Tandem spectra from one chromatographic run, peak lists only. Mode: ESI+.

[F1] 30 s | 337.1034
strong (>30%): 337.1079
medium (5-30%): 160.0762 177.1028 273.0655 312.9310 275.0454 257.0801 178.1155 322.1273 255.0282 326.9318 121.0278 143.0737 237.9053 295.2394 308.9833
weak (<5%): 219.0786 335.0783 187.0492 278.8955 295.9035 312.9985 130.0509 163.0262 179.0443 169.0358 182.8980 182.9613

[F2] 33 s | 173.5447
strong (>30%): 171.0412 150.0160
medium (5-30%): 162.0376 132.0011 139.0288 149.0266 144.0133 158.0902 145.0254 168.0220 97.0290 154.9635 130.0377 156.9517 124.9867 129.0532

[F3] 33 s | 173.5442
strong (>30%): 171.0416 150.0145
medium (5-30%): 128.0272 162.0288 106.0078 143.9830 170.0495 81.0318 119.0134 133.0125 116.0332 101.0251 116.9279 168.0831 110.9170 128.9832
weak (<5%): 140.0209 148.0402 131.9327 156.9515

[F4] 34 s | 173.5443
strong (>30%): 171.0405
medium (5-30%): 162.0361 104.0075 171.0181 158.9921 172.0417 115.0048 145.0473 150.0126 132.0098
weak (<5%): 143.0046 122.0226 129.0203 137.0280 118.0244 128.9819 133.0123 131.9304 161.0110 85.0292 125.0017 159.9695 80.9946 156.9530 162.2106 130.9640

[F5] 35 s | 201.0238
strong (>30%): 171.0376 201.0258
medium (5-30%): 176.9714 178.9648 156.0661 129.0182 169.0043 169.9727 85.0288 156.0256 159.9669 191.0533 155.0521 161.1301 177.9797 184.0595 174.9583 190.9487 183.0816 136.9886

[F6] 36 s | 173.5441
strong (>30%): 171.0416
medium (5-30%): 162.0330 150.0146 170.0437 156.9615 104.0060 133.9588 139.0147 112.9771 128.9850 172.0440
weak (<5%): 161.0466 168.1675 127.0379 137.0917 167.9516 87.0415 149.9807 158.9994 151.0213 136.9151 137.9871 154.9391

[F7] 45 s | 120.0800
strong (>30%): 120.0791
medium (5-30%): 96.9921 103.0576 78.9825
weak (<5%): 108.0374

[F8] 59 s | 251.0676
strong (>30%): 251.0647 234.9453
medium (5-30%): 184.9799 84.9396 219.9303 241.0325 216.9391 247.0568 191.9488 239.9335 202.0687 234.1710 246.9689 127.0379 229.0964 187.0664 234.9151 183.0642 131.0479 177.0083 235.9476
weak (<5%): 156.9875

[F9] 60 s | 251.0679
strong (>30%): 251.0717
medium (5-30%): 206.9411 203.9387 234.9428 90.9746 247.9228 98.0657 211.9825 174.9859 138.1309 227.1000 140.0000 216.9306 238.0340
weak (<5%): 154.9347 233.7942 199.9182

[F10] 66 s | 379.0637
strong (>30%): 379.0675
medium (5-30%): 233.0268 147.0397 184.9151 293.3077 165.0663 297.8450 224.8802 319.0029 217.0454 339.1050 361.0513 340.0659 365.1384 348.1022 260.0448 356.0751 229.0435 274.9265 281.9092 91.0514 170.0242 247.0140 169.0846 274.8955 291.9612 333.0442 190.9821

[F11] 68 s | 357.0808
strong (>30%): 147.0440
medium (5-30%): 119.0491 355.1563 105.8568 243.0650 310.9062 348.8706 78.9408 147.0020 91.0495 247.0622 103.0605 122.0243 277.9370 282.9166 284.0176 185.0297 318.0832
weak (<5%): 128.1021 198.9880 349.0623 292.9211 341.1900 314.8774 321.8438 324.8747 206.9268 292.9703

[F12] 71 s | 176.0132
strong (>30%): 156.9626 176.0138 158.9590 150.0120 92.9928 145.0237 157.9994
medium (5-30%): 140.9580 152.9211 133.0284 152.9949 154.8930

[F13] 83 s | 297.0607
strong (>30%): 105.0324 136.0616
medium (5-30%): 86.0978 276.0526 106.0346 241.0857 250.9499 251.0562 128.0219 140.9901 195.0643 285.0811 278.0524 187.0688 198.0829 229.0122 274.9940 116.0289 116.9868 128.0719 178.0248 175.0341 258.9510 212.9862 267.0593 240.9890 127.0347 216.1037

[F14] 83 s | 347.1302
strong (>30%): 347.1276 147.0422 166.0459
medium (5-30%): 203.0549 258.8145 311.0771 168.0707 201.9604 161.0420 259.0534 105.0331 285.0146 119.0478 225.0798 151.0702 178.1313 300.1731 335.0618 82.0361 111.0414 261.1863 147.0696 308.0443 93.0661 121.0361 176.0435 333.1679 132.9812

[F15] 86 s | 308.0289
strong (>30%): 306.1339
medium (5-30%): 285.0104 246.1152 288.1188 218.0768 174.9673 86.0999 85.0589 190.9592 216.0731 292.8962 268.0995 254.0497 292.1137 287.9531 177.0156 220.9962 259.0649 305.9032 228.1023 286.0631 120.0806 130.0643 215.1010 287.9811 145.0495 228.8895 243.1072

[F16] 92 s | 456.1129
strong (>30%): 208.0587
medium (5-30%): 147.0453 193.0376 177.0569 453.1916 209.0629 218.0783 229.0858 456.1129 291.1402 454.1945 163.0394 323.0412 188.0715 392.9874 145.0277 453.2422 309.0228
weak (<5%): 274.1313 413.0464 391.0550 292.1508 299.0499 266.0729 214.0895 219.0112 389.0307 433.0733

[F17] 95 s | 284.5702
strong (>30%): 163.0385 273.0606
medium (5-30%): 200.9867 237.0275 273.0246 110.9769 264.0568 164.0387 203.0192 264.2830 128.9848 219.0199 242.0479 183.0392 186.9745 97.0288 161.0131 212.9788 168.0291 246.0446 264.2214 165.0015 239.1519 255.0162 165.0310 174.9652 123.0417 137.0152

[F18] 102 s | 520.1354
strong (>30%): 193.0489 520.1350
medium (5-30%): 355.1024 194.0523 215.0302 331.1012 501.1600
weak (<5%): 85.0269 178.0250 356.1074 219.0153 237.0278 321.0278 335.0408 327.0386 279.0653 309.0310 411.0623 270.0547 97.0264 285.0297 347.0728 465.1379 147.0645 143.0031 201.0081 129.0515 233.9817

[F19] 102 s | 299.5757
strong (>30%): 279.0622 193.0477
medium (5-30%): 194.0522 237.0166 264.9780 200.9842 175.0442 147.0443 219.0146 270.2480 289.1093 193.0786 207.0473 285.0342 270.0517 206.0313 252.0046 152.0207 165.0115 195.0213 270.9948 85.0273 98.9778 111.0517
weak (<5%): 150.0627 266.9868 86.0306 127.0383

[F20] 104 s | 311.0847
strong (>30%): 279.0633
medium (5-30%): 193.0455 237.0288 219.0160 110.9750 282.0917 285.0255 288.0686 291.7841 85.0260 277.0698 279.0315
weak (<5%): 142.9972 268.9308 278.9307 217.0419 251.0711 116.9846 263.0381 289.0920 109.0278 292.0828 271.0240 277.8313 280.0590 245.0039 189.0240 218.0343

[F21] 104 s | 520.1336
strong (>30%): 193.0480 331.1047 355.1053 209.0470
medium (5-30%): 215.0323 194.0198 119.0477 501.1657 207.0639 194.0472 182.9960 321.9255 475.2477 285.1385 291.9213 314.0616 518.1132 518.2084 169.0570 356.0981 501.9574 177.0313 313.1180 516.5085 517.2319 437.1847 483.0280 420.9992

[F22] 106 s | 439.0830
strong (>30%): 192.0663 439.0810 177.0437
medium (5-30%): 276.1301 207.0642 127.1091 238.1903 109.0986 277.1253 193.0672 257.0615 147.0412 232.1315 233.0208 258.1064 85.0275 257.0345 259.1288 227.0904 229.0449 361.1738 245.0795 208.0679 221.1856 176.0285 277.0631 437.1535 417.0789

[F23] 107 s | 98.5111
strong (>30%): 87.0038 96.0087
medium (5-30%): 90.9461 87.1073

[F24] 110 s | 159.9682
strong (>30%): 159.9712 141.9552 105.0682 131.0843 99.9764 137.9654 98.9725 133.0990 106.9921 114.9713 125.9607 97.9669 134.1100 143.0070 140.9603

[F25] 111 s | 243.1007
strong (>30%): 243.0985 189.0550
medium (5-30%): 189.0053 188.0468 146.0337 241.0985 133.0986 183.0546 210.0697 195.0169 201.1391 211.0606 219.0280 131.0417 213.9797 221.7799 149.1320 203.0793 175.0333 187.0358 172.0787 174.9727 191.7970 142.0814 177.0510 185.0576 121.0127 208.1350

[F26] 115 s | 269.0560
strong (>30%): 180.9440 177.0042 209.1163 107.0838 259.0685 187.0614 198.0500 266.0737 84.9599 211.0614 231.9248 210.1222 219.0960 127.0371 189.0560 200.0541 230.0387 237.0284 229.1427 249.0536 202.0523 152.9555 224.0619 186.0470 228.1335 207.1031 97.0302 156.0806

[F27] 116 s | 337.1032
strong (>30%): 124.8917 294.0655 207.0611 172.0772 278.0903 147.0502 145.0968 208.0770 289.0900 324.0704 296.8557 194.0040 211.1542 161.0105 305.0297 244.1490 145.0264 276.8860 175.0177 178.1343 247.0523 295.0515 331.0444 314.9265 335.1046 173.0956 219.0396 249.0223

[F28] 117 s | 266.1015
strong (>30%): 130.0474 91.0526 148.0602
medium (5-30%): 84.0459 228.1007 220.0961 219.0777 193.0738 221.1541 124.9932 131.0485 190.0525 248.1092 187.0211 216.0112 234.9887 173.1370 199.0258 219.0146 102.0530 147.1046 159.1159 184.0263 196.0519 213.0558 254.0733 254.7525 107.0762

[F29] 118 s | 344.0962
strong (>30%): 134.0598
medium (5-30%): 344.0977 135.0634 125.0560 181.0503 330.0609 200.9961 326.0741 266.9796
weak (<5%): 305.0077 81.0203 181.0818 215.1102 295.0684 323.0641 270.9977 307.0834 330.0858 334.0383 163.0599 265.0441 98.9762 128.0768 136.1300 241.0356 174.0715 200.0589 190.0960

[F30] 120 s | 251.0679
strong (>30%): 251.0675 206.0837 120.0818 188.0709
medium (5-30%): 203.1856 158.9992 219.0685 208.9476 222.0510 162.0345 245.0503 234.9456 98.9748 180.0777 207.0594 177.0500 147.1181 195.9935 141.0225 241.9383 237.0253 211.0149 234.0556 179.0118 205.1829 227.9740 190.1629 155.0169

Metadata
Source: Citrus sinensis
Instrument: maXis 4G
Preparation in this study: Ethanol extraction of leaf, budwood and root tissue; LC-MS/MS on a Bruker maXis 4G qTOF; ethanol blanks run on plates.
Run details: genotype: rootstock Swingle; material: Roots; health: Survivor; disease rating: 1.5; strain: Hamlin scion; setting: orchard grove; extract: ethanol
Dataset: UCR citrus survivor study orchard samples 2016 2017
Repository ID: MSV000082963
